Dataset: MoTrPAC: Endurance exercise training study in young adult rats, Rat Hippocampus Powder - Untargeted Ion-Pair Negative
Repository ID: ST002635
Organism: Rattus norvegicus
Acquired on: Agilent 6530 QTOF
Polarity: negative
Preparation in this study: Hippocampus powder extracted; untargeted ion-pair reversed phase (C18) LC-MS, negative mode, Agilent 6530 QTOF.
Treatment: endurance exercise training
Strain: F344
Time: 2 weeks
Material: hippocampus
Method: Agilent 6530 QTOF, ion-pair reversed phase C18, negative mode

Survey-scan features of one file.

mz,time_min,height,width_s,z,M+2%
513.161,1.30,3.6e3,6,-,-
364.092,1.30,3.3e3,5,-,-
470.132,1.30,2.1e3,5,-,-
857.287,1.30,1.7e3,3,-,-
988.356,1.30,1.7e3,3,-,-
1073.396,1.32,3.7e3,6,1,32
388.161,1.32,2.6e3,5,-,-
669.340,1.32,2.6e3,4,1,-
664.213,1.32,1.5e3,6,-,-
487.177,1.32,1.4e3,9,-,-
831.256,1.32,1.1e3,6,-,-
407.202,1.33,2.4e3,4,-,-
1079.451,1.33,2.3e3,5,1,-
869.395,1.33,1.6e3,4,-,-
1057.424,1.33,1.5e3,5,-,-
1170.537,1.33,1.4e3,4,-,-
669.204,1.33,1.3e3,5,-,-
589.262,1.35,3.4e3,4,-,-
1045.010,1.35,3.0e3,7,-,-
452.139,1.35,2.7e3,4,-,-
692.293,1.35,1.8e3,4,-,-
333.179,1.35,1.5e3,3,-,-
670.267,1.35,1.5e3,5,-,-
283.114,1.37,2.7e3,6,-,-
796.286,1.37,2.3e3,4,-,-
539.199,1.37,2.2e3,5,-,-
430.152,1.37,1.8e3,5,-,-
634.232,1.37,1.3e3,4,-,-
686.238,1.37,1.2e3,5,-,-
307.074,1.40,3.0e3,4,-,-
265.027,1.40,2.2e3,3,-,-
271.081,1.40,1.8e3,4,-,-
909.301,1.42,3.3e3,4,-,-
1008.274,1.42,3.3e3,3,-,-
506.144,1.42,3.0e3,8,-,-
617.147,1.42,2.7e3,5,-,-
553.118,1.42,1.8e3,4,-,-
1102.315,1.42,1.7e3,5,-,-
820.278,1.42,1.3e3,4,-,-
633.121,1.42,1.2e3,4,-,-
1060.270,1.43,4.8e3,4,-,-
1018.222,1.43,4.5e3,5,-,-
78.960,1.43,4.1e3,18,-,-
899.185,1.43,3.1e3,6,-,-
758.167,1.43,3.0e3,5,-,-
835.157,1.43,2.8e3,5,-,-
694.139,1.43,2.7e3,4,-,-
422.051,1.43,2.6e3,12,-,-
563.069,1.43,2.3e3,15,-,-
1181.222,1.43,2.2e3,5,1,-
1159.242,1.43,2.1e3,4,-,-
889.236,1.43,2.1e3,4,1,-
857.138,1.43,2.0e3,5,-,-
976.177,1.43,1.9e3,3,-,-
242.080,1.43,1.8e3,11,-,-
915.155,1.43,1.6e3,7,-,-
1117.192,1.43,1.5e3,4,-,-
716.119,1.43,1.4e3,5,-,-
792.105,1.43,1.3e3,3,-,-
937.139,1.43,1.2e3,6,-,-
800.214,1.43,1.1e3,4,-,-
746.134,1.45,4.2e3,11,-,-
1040.205,1.45,3.2e3,5,1,-
830.227,1.45,2.1e3,9,-,-
998.157,1.45,1.9e3,4,-,-
774.139,1.45,1.7e3,6,-,-
1078.156,1.45,1.6e3,4,-,-
1082.251,1.45,1.6e3,5,-,-
1197.192,1.45,1.5e3,5,-,-
1098.221,1.45,1.4e3,5,-,-
689.209,1.45,1.3e3,10,-,-
59.014,1.45,1.3e3,8,-,-
1062.185,1.45,1.2e3,5,-,-
1139.177,1.45,1.2e3,4,-,-
1177.132,1.45,1.1e3,9,-,-
627.098,1.47,4.5e3,15,-,-
643.069,1.47,2.6e3,13,1,-
930.203,1.47,1.9e3,10,1,-
1134.254,1.47,1.6e3,6,-,-
989.137,1.47,1.1e3,14,-,-
1040.040,1.47,1.1e3,15,-,-
1155.146,1.47,1.1e3,7,-,-
1112.266,1.48,2.5e3,8,1,-
971.246,1.48,2.3e3,8,1,-
486.079,1.48,2.3e3,12,-,-
810.164,1.48,2.2e3,10,-,-
826.134,1.48,1.6e3,8,-,-
982.992,1.48,1.5e3,43,-,-
562.070,1.48,1.2e3,13,-,-
973.165,1.48,1.0e3,16,-,-
951.182,1.50,3.3e3,11,1,-
784.089,1.50,3.3e3,14,1,-
1072.136,1.50,2.5e3,15,-,-
1108.171,1.50,2.4e3,9,1,31
314.029,1.50,2.3e3,12,-,-
967.154,1.50,2.3e3,11,-,-
789.186,1.50,1.6e3,11,1,-
1130.154,1.50,1.6e3,8,-,-
1114.184,1.50,1.6e3,8,1,-
116.072,1.50,1.5e3,9,-,-
802.057,1.50,1.2e3,14,-,-
921.014,1.50,1.2e3,13,-,-
1094.119,1.50,1.2e3,14,-,-
985.122,1.50,1.1e3,12,-,-
925.107,1.52,3.2e3,13,1,-
460.004,1.52,3.2e3,18,-,-
1092.201,1.52,2.7e3,11,1,-
790.100,1.52,2.1e3,9,-,-
669.145,1.52,1.9e3,9,-,-
282.034,1.52,1.6e3,11,-,-
1084.091,1.52,1.4e3,13,-,-
1007.108,1.52,1.3e3,3,-,-
1152.137,1.52,1.2e3,11,-,-
1191.173,1.53,4.9e3,13,1,-
929.201,1.53,4.7e3,11,-,-
1169.191,1.53,4.7e3,13,1,-
1066.125,1.53,3.1e3,13,1,26
1088.107,1.53,2.6e3,13,-,-
931.118,1.53,2.0e3,15,1,-
888.155,1.53,2.0e3,13,1,-
1106.075,1.53,1.3e3,16,-,-
910.138,1.53,1.2e3,13,-,-
781.991,1.53,1.1e3,15,-,-
1050.154,1.55,4.7e3,13,1,15
867.088,1.55,3.8e3,15,-,-
986.126,1.55,3.6e3,14,1,-
585.050,1.55,3.6e3,17,-,-
947.089,1.55,2.1e3,15,-,-
174.041,1.55,1.8e3,15,-,-
1126.058,1.55,1.1e3,13,-,-
1104.076,1.55,1.0e3,18,1,-
726.069,1.57,3.8e3,16,-,-
883.059,1.57,3.4e3,13,1,-
239.938,1.57,2.6e3,19,-,-
1171.109,1.57,1.9e3,11,-,-
824.039,1.57,1.1e3,16,-,-
1128.145,1.57,1.0e3,12,-,-
1008.107,1.58,3.6e3,14,1,16
601.022,1.58,3.2e3,15,1,-
1024.076,1.58,2.8e3,13,-,-
1165.094,1.58,2.3e3,13,-,-
806.069,1.58,1.9e3,17,-,-
318.987,1.58,1.6e3,19,-,-
1150.126,1.58,1.4e3,13,-,-
760.009,1.58,1.3e3,15,-,-
1128.057,1.60,1.3e3,12,-,-
1064.026,1.60,1.2e3,13,-,-
1127.143,1.62,2.6e3,14,-,-
1030.091,1.62,2.6e3,11,-,-
742.040,1.62,2.5e3,15,-,-
943.074,1.62,1.5e3,13,-,-
1110.090,1.62,1.4e3,13,1,-
901.026,1.62,1.4e3,11,-,-
779.991,1.62,1.1e3,16,-,-
1193.090,1.62,1.1e3,13,-,-
1149.126,1.63,3.6e3,14,-,-
1187.079,1.63,2.4e3,14,1,-
607.034,1.63,2.1e3,8,-,-
1062.025,1.63,1.6e3,13,-,-
481.990,1.63,1.4e3,32,-,-
969.070,1.63,1.2e3,18,-,-
923.008,1.63,1.1e3,14,-,-
1107.992,1.63,1.1e3,7,-,-
905.042,1.65,2.6e3,14,-,-
1046.060,1.65,2.5e3,15,-,-
889.072,1.65,2.5e3,16,1,-
748.052,1.65,2.4e3,15,-,-
764.023,1.65,2.2e3,16,-,-
942.994,1.65,1.4e3,13,-,-
618.990,1.65,1.0e3,15,-,-
623.004,1.67,2.6e3,15,-,-
383.097,1.67,2.6e3,10,-,-
466.013,1.67,2.1e3,9,-,-
786.003,1.67,2.0e3,10,-,-
1068.040,1.67,1.8e3,14,-,-
1052.072,1.67,1.6e3,10,-,-
644.987,1.67,1.4e3,10,-,-
803.972,1.67,1.4e3,10,-,-
1084.007,1.67,1.4e3,6,-,-
770.033,1.67,1.3e3,11,-,-
944.990,1.67,1.2e3,8,-,-
964.973,1.67,1.2e3,8,-,-
1105.994,1.67,1.1e3,7,-,-
541.999,1.67,1.1e3,6,-,-
243.063,1.68,2.3e3,12,-,-
949.009,1.68,1.6e3,8,-,-
927.024,1.68,1.5e3,17,-,-
629.013,1.68,1.5e3,7,-,-
911.053,1.68,1.2e3,12,-,-
955.973,1.68,1.1e3,56,-,-
1112.002,1.68,1.0e3,5,-,-
823.957,1.70,1.3e3,7,-,-
1090.024,1.70,1.3e3,10,-,-
400.984,1.72,1.1e3,12,-,-
319.983,1.72,1.1e3,13,-,-
145.062,1.75,1.0e3,18,-,-
491.018,1.78,1.7e3,4,-,-
490.012,1.78,1.3e3,5,-,-
148.044,1.80,4.1e3,7,-,-
319.077,1.80,3.3e3,6,-,-
